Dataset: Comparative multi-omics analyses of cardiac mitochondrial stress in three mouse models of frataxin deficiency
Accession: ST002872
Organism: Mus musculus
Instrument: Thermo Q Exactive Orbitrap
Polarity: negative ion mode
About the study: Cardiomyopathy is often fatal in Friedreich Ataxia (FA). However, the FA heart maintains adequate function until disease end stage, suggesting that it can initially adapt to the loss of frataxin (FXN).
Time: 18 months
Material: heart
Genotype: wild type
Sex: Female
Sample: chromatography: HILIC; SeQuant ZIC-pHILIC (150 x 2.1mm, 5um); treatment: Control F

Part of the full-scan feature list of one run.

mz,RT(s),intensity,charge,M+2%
237.008,464,3.0e4,-,-
245.052,464,2.8e4,-,-
147.946,464,2.5e4,-,-
443.075,464,2.5e4,-,-
135.056,464,1.6e4,-,-
202.026,466,7.0e4,-,-
278.055,466,6.1e4,-,-
174.012,466,4.3e4,-,-
267.108,466,3.3e4,-,-
233.021,466,3.0e4,-,-
149.036,466,2.8e4,-,-
166.054,466,2.3e4,-,-
191.035,466,2.1e4,-,-
218.999,466,2.1e4,-,-
117.075,466,2.1e4,-,-
187.134,466,1.8e4,-,-
280.052,466,1.8e4,-,-
144.981,466,1.8e4,-,-
103.044,467,1.2e5,1,84
302.099,467,1.2e5,-,-
285.086,467,9.8e4,-,-
288.084,467,3.5e4,-,-
103.045,467,3.3e4,-,-
192.023,467,2.9e4,-,-
261.041,467,2.7e4,-,-
83.014,467,2.4e4,-,-
169.025,467,2.1e4,-,-
154.993,467,2.0e4,-,-
178.978,467,1.9e4,-,-
255.012,467,1.6e4,-,-
306.033,468,8.6e4,-,-
388.036,468,4.4e4,-,-
256.019,468,3.8e4,-,-
312.112,468,3.5e4,-,-
174.041,468,3.4e4,-,-
290.055,468,2.9e4,-,-
340.070,468,2.5e4,-,-
153.056,468,2.5e4,-,-
117.929,468,2.2e4,-,-
132.868,468,2.1e4,-,-
119.030,468,1.9e4,-,-
226.985,468,1.7e4,-,-
277.144,468,1.7e4,-,-
230.047,469,1.1e5,-,-
200.020,469,4.5e4,-,-
112.981,469,2.3e4,-,-
143.021,469,2.3e4,-,-
286.097,469,2.0e4,-,-
125.900,471,3.6e4,-,-
103.013,471,3.4e4,-,-
227.015,471,3.2e4,-,-
262.995,471,2.3e4,-,-
128.018,471,1.8e4,-,-
210.983,472,1.6e5,-,-
203.023,472,8.6e4,-,-
292.031,472,7.3e4,-,-
219.007,472,2.9e4,-,-
347.025,472,2.8e4,-,-
121.041,472,2.8e4,-,-
263.016,472,2.7e4,-,-
201.057,473,6.1e4,-,-
445.602,473,4.0e4,-,-
274.070,473,3.4e4,-,-
193.035,473,2.5e4,-,-
165.041,473,2.2e4,-,-
244.065,473,1.8e4,-,-
130.060,474,3.0e4,-,-
96.987,474,2.2e4,-,-
88.012,474,2.2e4,-,-
195.066,474,2.2e4,-,-
281.249,474,1.7e4,-,-
135.895,476,3.2e4,-,-
125.044,476,2.0e4,-,-
187.048,477,7.1e4,-,-
313.039,477,3.2e4,-,-
208.061,478,5.4e4,-,-
215.129,478,3.1e4,-,-
222.077,478,2.8e4,-,-
197.082,478,2.5e4,-,-
435.013,478,2.5e4,-,-
76.012,478,2.3e4,-,-
239.060,479,2.8e4,-,-
263.040,480,1.5e5,-,-
389.037,480,7.1e4,-,-
203.014,480,6.9e4,-,-
94.990,480,6.6e4,-,-
248.017,480,5.0e4,-,-
148.980,480,3.5e4,-,-
411.019,480,3.5e4,-,-
117.039,480,3.3e4,-,-
465.024,480,3.2e4,-,-
186.041,480,2.6e4,-,-
328.045,482,4.4e4,-,-
121.944,482,3.1e4,-,-
119.947,483,9.5e4,-,-
293.033,483,8.5e4,-,-
313.052,483,6.7e4,-,-
291.057,484,1.3e5,-,-
281.051,484,1.3e5,-,-
296.073,484,7.5e4,-,-
174.002,484,6.1e4,-,-
150.042,484,4.3e4,-,-
262.047,484,1.8e4,-,-
264.044,484,1.6e4,-,-
359.027,485,9.0e4,-,-
233.078,485,5.5e4,-,-
189.046,487,1.2e5,-,-
280.067,487,1.1e5,-,-
217.012,487,7.7e4,-,-
125.900,487,6.7e4,-,-
143.046,487,6.3e4,-,-
100.012,487,5.7e4,-,-
222.969,487,2.9e4,-,-
187.049,488,1.4e5,-,-
222.016,488,3.0e4,-,-
126.998,489,1.7e5,-,-
128.072,489,1.7e5,-,-
261.046,489,1.6e5,-,-
157.012,489,7.6e4,-,-
232.998,489,6.4e4,-,-
419.048,489,2.3e4,-,-
231.036,490,1.5e5,-,-
146.082,490,1.2e5,-,-
146.983,490,1.1e5,-,-
114.936,490,9.7e4,-,-
89.036,491,1.6e5,-,-
89.011,491,1.4e5,-,-
89.007,491,1.4e5,-,-
329.016,491,8.9e4,-,-
278.027,491,6.6e4,-,-
130.042,491,6.1e4,-,-
114.024,493,5.9e4,-,-
255.108,493,5.7e4,-,-
269.054,493,4.6e4,-,-
300.112,493,4.2e4,-,-
86.025,493,4.1e4,-,-
285.094,495,6.2e4,-,-
263.094,495,5.3e4,-,-
171.015,495,5.0e4,-,-
165.055,495,1.8e4,-,-
186.992,496,5.6e4,-,-
130.042,496,5.0e4,-,-
203.050,496,4.4e4,-,-
227.015,496,4.3e4,-,-
135.894,496,3.8e4,-,-
154.993,496,1.9e4,-,-
201.053,497,1.1e5,-,-
292.031,497,6.8e4,-,-
290.945,497,5.6e4,-,-
172.098,497,5.3e4,-,-
225.098,497,4.6e4,-,-
101.035,497,3.6e4,-,-
148.015,497,3.6e4,-,-
87.045,497,3.2e4,-,-
217.035,497,2.9e4,-,-
237.124,497,1.8e4,-,-
346.055,499,4.4e4,-,-
181.062,499,3.6e4,-,-
204.030,499,3.4e4,-,-
405.003,499,3.1e4,-,-
166.054,499,2.9e4,-,-
255.012,499,1.7e4,-,-
130.042,500,5.2e4,-,-
299.092,500,3.9e4,-,-
88.988,500,3.1e4,-,-
148.023,500,2.5e4,-,-
180.041,500,2.0e4,-,-
117.038,501,3.9e4,-,-
168.078,501,3.5e4,-,-
176.981,501,3.4e4,-,-
112.012,501,3.2e4,-,-
110.001,501,3.0e4,-,-
258.083,501,2.7e4,-,-
125.044,501,2.7e4,-,-
83.014,501,2.7e4,-,-
234.033,501,2.5e4,-,-
114.936,502,9.9e4,-,-
198.075,502,4.8e4,-,-
189.030,502,4.5e4,-,-
229.997,502,3.8e4,-,-
274.962,502,3.5e4,-,-
190.051,502,3.2e4,-,-
200.056,502,2.6e4,-,-
209.989,502,2.3e4,-,-
274.061,504,6.7e4,-,-
291.027,504,5.7e4,-,-
283.088,504,4.5e4,-,-
200.020,504,4.0e4,-,-
132.982,504,3.9e4,-,-
263.015,504,3.7e4,-,-
118.005,504,3.3e4,-,-
354.048,504,2.9e4,-,-
147.946,504,2.6e4,-,-
113.026,504,2.6e4,-,-
130.060,504,2.5e4,-,-
100.012,504,2.4e4,-,-
136.891,505,8.9e4,-,-
284.267,505,2.9e4,-,-
178.978,505,2.3e4,-,-
256.068,505,2.3e4,-,-
